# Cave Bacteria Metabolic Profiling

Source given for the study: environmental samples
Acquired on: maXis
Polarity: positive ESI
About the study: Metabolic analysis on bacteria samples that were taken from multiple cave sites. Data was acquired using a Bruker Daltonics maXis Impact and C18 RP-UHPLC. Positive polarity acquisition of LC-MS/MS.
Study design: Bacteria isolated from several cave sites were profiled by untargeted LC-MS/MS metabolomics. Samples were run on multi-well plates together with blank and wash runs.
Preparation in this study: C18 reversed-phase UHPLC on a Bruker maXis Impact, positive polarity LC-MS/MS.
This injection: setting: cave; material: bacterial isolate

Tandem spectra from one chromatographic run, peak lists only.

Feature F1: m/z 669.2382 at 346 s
198.976 999
669.234 785
622.026 660
423.189 560
352.976 473
299.257 295
291.022 249
515.240 240
424.192 235
441.198 179
368.967 172
577.185 170
516.234 137
299.124 128

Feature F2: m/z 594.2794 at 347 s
299.257 999
300.260 208
155.010 139
234.976 129
291.002 91
309.012 86
173.020 54
98.984 35
301.261 33
594.273 29

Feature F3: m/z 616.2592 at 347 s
299.258 999
573.216 910
274.966 743
195.001 371
256.957 368
555.206 352
616.257 330
300.253 321
574.221 287
176.991 265
349.008 209
493.249 199
196.006 174
318.012 174

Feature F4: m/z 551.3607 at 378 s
331.177 999
313.167 884
295.158 533
279.192 502
551.360 327
314.169 175
332.180 156
296.161 87
280.197 76
293.202 61
333.183 55
315.166 44
297.194 42
173.047 35

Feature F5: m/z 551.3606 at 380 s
313.166 999
331.179 659
279.193 362
295.158 337
332.182 161
291.191 159
551.362 157
292.196 110
301.175 109
296.155 69
297.153 61
314.173 52
313.249 49
280.195 46

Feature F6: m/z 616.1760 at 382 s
616.174 999
557.161 439
498.148 88
558.161 60
116.092 58
171.081 58
270.047 52
101.008 51
528.128 50
313.180 48
333.277 47
160.003 46
347.283 46
358.150 44

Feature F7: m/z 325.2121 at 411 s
325.213 999
208.075 116
182.033 113
203.178 112
228.179 105
245.123 104
181.103 102
107.084 92
125.084 92
223.199 90
323.191 90
163.142 84
54.985 83
159.117 83

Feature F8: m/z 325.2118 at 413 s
325.210 999
247.238 128
242.145 117
323.182 116
99.048 114
108.084 113
267.096 105
197.043 102
109.100 101
206.107 101
105.067 99
173.133 99
141.089 96
269.153 95

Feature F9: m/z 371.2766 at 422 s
371.275 999
328.223 148
191.180 86
368.326 80
98.098 77
260.116 76
153.006 75
329.227 75
309.275 72
158.957 70
233.123 70
279.072 70
207.213 69
209.152 69

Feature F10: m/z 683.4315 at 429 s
683.434 999
301.136 129
385.182 92
406.856 87
345.229 79
540.327 77
219.110 72
385.310 72
406.163 72
311.067 69
219.028 68
576.352 68
355.117 67
407.221 66

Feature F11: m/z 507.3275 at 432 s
507.327 999
162.908 64
102.055 45
287.139 43
421.216 41
91.071 39
186.087 39
389.175 36
301.139 35
495.653 34
505.346 34
243.119 33
261.207 33
200.099 31

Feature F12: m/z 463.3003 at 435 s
463.301 999
345.243 136
346.233 118
164.928 101
184.085 77
142.064 69
193.079 66
111.043 65
258.129 65
141.061 64
323.259 63
221.148 62
197.143 59
325.272 59

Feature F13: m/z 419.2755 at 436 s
419.274 999
98.059 115
187.069 103
171.062 102
294.194 102
339.222 97
274.070 96
187.121 95
199.096 95
249.023 92
261.159 89
330.717 89
377.226 89
270.224 86

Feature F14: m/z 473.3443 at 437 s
473.342 999
173.133 118
272.050 59
429.306 59
203.181 58
215.145 56
405.134 56
370.699 55
342.198 54
471.220 54
417.100 54
134.999 52
335.047 52
95.084 49

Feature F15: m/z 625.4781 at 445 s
622.028 999
623.031 533
540.005 149
327.229 137
477.991 56
541.007 51
558.014 49
328.235 46
393.970 43
351.957 37
455.981 36
413.976 34
478.988 32
415.970 30

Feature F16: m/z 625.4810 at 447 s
622.028 999
623.031 519
540.004 132
477.988 87
541.005 70
327.229 68
393.966 49
558.014 43
475.992 40
413.976 34
478.988 26
328.229 26
559.020 25
455.986 23

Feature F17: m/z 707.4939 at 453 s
707.490 999
563.502 152
564.500 129
164.919 117
344.226 116
327.225 103
245.201 97
343.226 97
285.041 91
89.058 81
650.185 80
565.509 78
285.833 72
303.229 72

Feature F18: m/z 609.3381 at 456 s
609.336 999
327.230 268
321.240 119
301.138 109
460.252 90
194.119 83
175.074 82
245.127 78
342.345 77
329.241 76
574.188 76
313.255 73
307.258 71
97.099 70

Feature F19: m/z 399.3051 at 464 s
399.308 999
115.963 102
343.221 97
83.048 93
308.978 92
185.888 91
123.047 90
133.973 87
198.855 85
397.275 81
327.955 77
181.955 76
203.178 76
283.141 76

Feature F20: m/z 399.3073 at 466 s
399.305 999
393.970 104
81.074 103
161.973 100
161.991 94
122.996 93
243.139 93
154.967 91
124.081 89
130.084 89
212.201 86
137.132 82
165.100 80
138.137 78

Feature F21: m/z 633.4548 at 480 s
633.457 999
351.249 160
335.131 156
329.250 119
305.239 108
280.046 98
373.233 86
245.099 82
148.938 81
166.920 80
304.248 77
345.241 77
347.173 77
328.223 76

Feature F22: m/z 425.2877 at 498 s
425.287 999
80.951 155
109.099 150
324.323 132
304.994 127
189.130 122
144.993 110
407.193 105
152.987 104
325.313 101
381.252 101
254.108 96
361.215 96
168.061 94

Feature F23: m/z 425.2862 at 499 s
425.286 999
171.011 102
107.090 100
204.117 94
324.323 84
153.031 82
271.995 78
150.099 75
234.069 72
272.182 68
148.053 67
164.916 65
150.026 64
411.069 63

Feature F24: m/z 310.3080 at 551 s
310.309 999
128.104 135
104.080 112
256.261 100
142.137 82
168.146 79
200.859 77
185.997 73
236.882 73
205.189 72
255.873 72
210.119 71
167.996 69
251.788 66

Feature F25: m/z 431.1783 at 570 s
431.176 999
416.150 116
391.277 62
429.321 59
187.159 56
130.088 53
191.068 53
201.245 52
284.709 50
212.054 48
110.112 46
149.122 45
158.994 45
294.986 44

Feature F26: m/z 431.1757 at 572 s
431.177 999
415.141 147
429.316 137
389.296 103
417.155 102
293.162 80
113.133 78
416.150 70
109.099 69
267.113 68
176.149 66
207.104 66
253.123 66
314.731 66

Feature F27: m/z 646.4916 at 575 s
646.494 999
151.158 82
211.152 78
644.435 76
82.072 65
301.215 62
594.299 60
247.188 59
359.186 59
302.800 58
369.166 58
191.128 57
309.828 57
89.058 56

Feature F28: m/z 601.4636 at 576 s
601.464 999
107.078 39
185.214 36
195.156 34
279.823 32
253.127 30
327.242 30
338.341 30
162.914 29
459.322 29
80.951 29
267.113 29
429.174 28
499.462 28

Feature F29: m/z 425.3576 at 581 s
425.359 999
99.974 39
252.138 34
119.093 33
95.084 32
186.062 31
78.048 30
133.029 30
245.127 30
284.316 29
255.164 27
244.731 26
170.967 26
365.203 25

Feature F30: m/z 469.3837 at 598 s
469.385 999
467.526 223
163.116 155
370.071 137
93.073 135
315.165 129
382.125 115
283.054 109
398.092 109
154.083 107
228.219 107
351.214 107
421.190 103
168.899 102

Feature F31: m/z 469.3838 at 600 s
469.384 999
467.383 131
230.190 122
197.951 114
164.006 111
263.022 109
272.041 109
229.093 100
241.045 98
466.526 95
467.813 95
180.871 93
184.854 90
161.130 88

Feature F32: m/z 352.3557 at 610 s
352.356 999
95.092 130
145.067 120
268.267 116
91.052 109
105.072 109
138.970 108
100.075 106
125.102 101
97.064 100
239.154 94
269.101 94
350.283 90
86.099 89

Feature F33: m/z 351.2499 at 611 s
86.094 999
308.210 656
304.253 595
137.135 541
85.960 511
181.949 511
207.119 442
255.063 442
170.154 404
272.172 404
175.153 381
124.085 374
292.156 366
255.168 359

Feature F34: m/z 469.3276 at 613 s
469.327 999
467.332 468
228.168 449
107.963 437
269.092 412
162.995 406
139.048 399
301.143 393
401.048 393
241.064 368
329.171 368
299.080 356
331.343 350
401.713 350

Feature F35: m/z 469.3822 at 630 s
469.389 999
87.005 83
467.246 81
107.968 75
234.133 70
351.263 70
173.128 68
184.892 68
345.250 67
193.007 65
315.215 65
371.231 65
172.081 64
140.905 63

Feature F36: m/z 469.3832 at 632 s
469.383 999
184.879 159
271.127 130
283.085 130
338.151 118
256.016 116
287.184 114
215.110 113
246.066 111
327.238 109
163.003 104
379.352 104
126.068 100
191.013 100

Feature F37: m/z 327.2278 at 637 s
327.230 999
158.964 145
80.956 135
162.914 133
284.314 126
286.308 126
102.094 120
140.069 117
215.890 117
325.215 117
190.906 113
283.158 111
90.974 109
325.109 109

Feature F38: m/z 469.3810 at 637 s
469.382 999
467.423 151
200.071 121
321.307 102
162.999 99
326.171 98
90.974 96
340.208 96
318.797 92
464.728 84
101.068 83
298.276 81
214.175 80
302.912 80

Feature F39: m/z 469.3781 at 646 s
469.381 999
287.170 209
139.109 110
219.149 107
231.105 102
148.000 99
315.999 99
231.129 92
299.166 92
190.895 89
205.113 89
216.088 88
163.010 86
146.905 85

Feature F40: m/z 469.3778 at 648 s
469.381 999
287.173 373
327.223 101
173.817 99
201.034 86
162.997 83
84.995 81
190.897 81
87.979 79
374.921 78
255.056 76
163.017 75
164.924 75
301.243 75

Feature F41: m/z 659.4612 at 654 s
659.463 999
419.266 71
420.253 69
330.837 59
171.998 56
329.248 55
327.242 54
372.224 52
411.166 51
177.050 50
369.143 49
493.290 49
128.042 48
283.262 48

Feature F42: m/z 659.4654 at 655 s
659.462 999
270.074 101
191.910 98
121.071 95
156.991 87
266.185 79
299.978 78
309.167 78
419.248 77
309.269 76
427.299 73
478.311 71
543.224 71
373.226 70

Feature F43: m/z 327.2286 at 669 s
327.230 999
243.882 259
325.215 258
230.875 205
158.966 153
215.891 148
245.890 142
210.886 120
233.894 105
222.863 103
246.879 100
117.959 99
130.120 96
234.873 96

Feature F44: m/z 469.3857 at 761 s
469.385 999
423.253 203
355.260 122
234.042 115
132.992 108
193.087 108
125.026 107
225.038 107
217.030 103
230.097 103
198.999 102
184.982 100
186.013 98
189.051 98

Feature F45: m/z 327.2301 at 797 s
327.230 999
233.902 247
238.878 186
215.891 173
243.891 147
192.873 146
245.882 139
174.862 136
220.874 120
158.960 115
240.875 115
210.882 113
228.903 104
217.878 98

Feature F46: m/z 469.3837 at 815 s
469.387 999
467.531 279
467.200 238
112.120 149
339.714 149
354.273 146
228.279 140
439.153 132
267.058 130
301.119 124
403.317 120
321.828 116
424.224 116
189.002 114

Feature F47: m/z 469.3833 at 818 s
469.384 999
466.533 141
140.067 108
218.071 103
196.982 95
398.442 91
236.937 89
268.050 88
228.150 86
134.020 85
332.090 82
203.060 81
355.943 79
207.016 78

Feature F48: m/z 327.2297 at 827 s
327.229 999
210.885 283
238.877 163
217.884 154
212.880 140
222.864 135
220.866 132
233.905 119
262.891 111
192.875 107
158.970 104
215.889 103
236.891 103
138.868 98
